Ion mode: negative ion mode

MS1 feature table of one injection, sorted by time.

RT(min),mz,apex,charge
16.86,899.684,3.4e1,-
16.86,1175.871,3.3e1,-
16.86,1152.871,3.0e1,-
16.86,1094.833,2.7e1,-
16.86,1209.896,2.7e1,-
16.86,968.774,2.7e1,-
16.86,1087.810,2.5e1,-
16.86,760.637,2.4e1,-
16.86,1281.959,2.3e1,-
16.86,1220.797,1.9e1,-
16.86,1006.806,1.7e1,-
16.86,325.194,1.6e1,-
16.87,383.201,4.6e1,-
16.87,1013.791,3.5e1,-
16.87,1102.840,3.3e1,-
16.87,1049.789,2.9e1,-
16.87,1211.914,2.8e1,-
16.87,945.694,2.8e1,-
16.87,712.501,2.7e1,-
16.87,1268.936,2.6e1,-
16.87,1283.942,2.1e1,-
16.87,1298.942,2.0e1,-
16.87,1181.823,1.7e1,-
16.87,102.937,1.6e1,-
16.88,1296.950,4.8e1,-
16.88,1090.847,4.7e1,-
16.88,1048.800,4.1e1,-
16.88,872.677,2.8e1,-
16.88,1109.844,2.8e1,-
16.88,1353.011,2.8e1,-
16.88,144.931,2.8e1,-
16.88,1165.849,2.8e1,-
16.89,655.518,5.5e1,-
16.89,1000.815,5.1e1,-
16.89,585.392,4.7e1,-
16.89,977.767,2.9e1,-
16.89,1066.798,2.0e1,-
16.90,1161.878,5.4e1,-
16.90,1197.925,5.3e1,-
16.90,1239.932,3.8e1,-
16.90,727.523,2.8e1,-
16.90,930.680,2.5e1,-
16.90,575.458,2.2e1,-
16.90,1221.843,1.9e1,-
16.90,1257.872,1.3e1,-
16.90,1150.858,5.2e1,-
16.90,1177.878,3.8e1,-
16.90,924.713,3.6e1,-
16.90,930.697,3.0e1,-
16.90,890.708,2.6e1,-
16.90,885.674,2.5e1,-
16.90,1212.918,2.5e1,1
16.90,883.711,1.8e1,-
16.91,874.678,5.6e1,-
16.91,801.596,3.7e1,-
16.91,1240.909,3.6e1,1
16.91,1146.869,2.5e1,-
16.91,1038.798,1.7e1,-
16.92,1090.833,5.0e1,-
16.92,871.674,3.5e1,-
16.93,909.724,4.7e1,-
16.93,1104.837,3.4e1,-
16.93,1172.821,2.8e1,-
16.93,1014.816,2.1e1,-
16.93,1140.845,1.8e1,-
16.93,263.173,1.6e1,-
16.94,613.451,3.9e1,-
16.95,1296.933,4.1e1,-
16.95,1049.806,3.8e1,-
16.95,1163.884,3.8e1,-
16.95,1226.915,3.4e1,-
16.95,695.510,2.3e1,-
16.95,1010.786,1.6e1,-
16.96,1297.974,3.2e1,-
16.96,707.485,2.5e1,-
16.96,125.932,2.1e1,-
16.96,628.458,2.0e1,-
16.96,1179.858,1.8e1,-
16.96,1193.866,1.7e1,-
16.96,874.693,6.2e1,-
16.96,599.383,6.1e1,1
16.96,1033.789,5.6e1,-
16.96,1137.862,4.5e1,-
16.96,1093.847,4.3e1,-
16.96,293.183,4.2e1,-
16.96,1130.858,2.9e1,-
16.96,925.707,2.6e1,-
16.97,1195.879,4.3e1,-
16.97,144.927,3.4e1,-
16.97,802.612,3.1e1,-
16.97,713.194,2.9e1,-
16.97,1080.805,2.7e1,-
16.97,994.784,2.1e1,-
16.97,1176.916,1.8e1,-
16.98,1295.941,4.5e1,-
16.98,932.683,2.1e1,-
16.99,577.451,6.3e1,-
16.99,719.442,5.3e1,-
16.99,485.286,5.1e1,-
16.99,439.337,2.7e1,-
16.99,389.288,2.1e1,-
16.99,1440.067,1.8e1,-
17.01,1145.871,4.0e1,-
17.01,1166.870,2.4e1,-
17.01,1205.858,2.2e1,-
17.01,533.459,2.0e1,-
17.01,1025.801,1.9e1,-
17.02,910.723,3.4e1,-
17.02,102.938,2.1e1,-
17.02,920.679,2.1e1,-
17.03,1225.903,5.1e1,1
17.03,1295.966,4.7e1,-
17.03,693.531,4.4e1,-
17.03,1115.849,3.8e1,-
17.03,1152.867,3.7e1,-
17.03,726.514,3.7e1,-
17.03,395.268,3.6e1,-
17.03,822.611,3.3e1,-
17.03,1139.841,3.2e1,-
17.03,695.520,3.1e1,-
17.03,114.940,2.6e1,-
17.04,1162.876,6.4e1,-
17.04,909.737,6.1e1,-
17.04,789.579,5.9e1,-
17.04,1101.856,5.8e1,-
17.04,1197.939,5.5e1,-
17.04,1065.795,5.4e1,-
17.04,1077.810,4.9e1,1
17.04,613.456,4.4e1,-
17.04,1021.760,4.0e1,-
17.04,918.694,3.8e1,-
17.04,925.233,3.8e1,1
17.04,1159.877,3.6e1,-
17.04,871.682,3.5e1,-
17.04,1175.895,3.5e1,-
17.04,937.694,3.4e1,-
17.04,1268.944,3.0e1,-
17.04,897.702,3.0e1,-
17.04,242.183,2.7e1,-
17.04,1154.861,2.7e1,-
17.04,496.355,2.7e1,-
17.04,656.488,2.7e1,-
17.04,1140.830,2.5e1,-
17.04,1204.850,2.1e1,-
17.04,1238.912,1.6e1,-
17.04,1279.948,1.5e1,-
17.05,1118.854,5.6e1,-
17.05,829.625,5.6e1,-
17.05,1195.888,5.5e1,-
17.05,1155.853,4.2e1,-
17.05,453.339,4.1e1,-
17.05,993.772,3.8e1,-
17.05,930.697,3.7e1,-
17.05,1211.921,3.5e1,-
17.05,1281.920,3.2e1,-
17.05,1338.989,3.2e1,-
17.05,963.777,2.9e1,-
17.05,1169.877,2.8e1,-
17.05,823.630,2.7e1,-
17.05,575.467,2.5e1,-
17.05,123.906,1.6e1,-
17.06,1142.862,6.4e1,-
17.06,1103.854,6.1e1,-
17.06,1093.852,5.7e1,-
17.06,1035.806,5.7e1,-
17.06,655.521,4.8e1,-
17.06,904.696,4.7e1,-
17.06,1253.912,4.6e1,-
17.06,566.270,4.6e1,-
17.06,481.343,4.5e1,-
17.06,983.803,4.5e1,-
17.06,1116.842,4.4e1,-
17.06,1012.822,4.2e1,-
17.06,1267.924,4.2e1,-
17.06,931.700,3.9e1,1
17.06,1130.863,3.6e1,-
17.06,1114.843,2.2e1,-
17.06,927.710,1.9e1,-
17.07,1102.823,3.8e1,-
17.07,1178.842,2.6e1,-
17.07,587.386,2.5e1,-
17.07,1072.785,2.4e1,-
17.07,1207.863,2.1e1,-
17.07,1150.869,5.6e1,-
17.07,1140.853,3.0e1,-
17.07,707.493,2.3e1,-
17.07,1039.795,2.2e1,-
17.08,1132.865,4.7e1,-
17.08,144.929,4.1e1,-
17.09,1197.919,5.0e1,-
17.09,1167.858,2.8e1,-
17.09,977.779,2.7e1,-
17.09,964.776,2.1e1,-
17.10,1141.864,6.0e1,-
17.10,1137.872,5.4e1,-
17.10,1156.838,3.6e1,-
17.10,201.862,2.8e1,-
17.10,1339.035,2.4e1,-
17.10,804.598,1.9e1,-
17.11,763.582,4.2e1,-
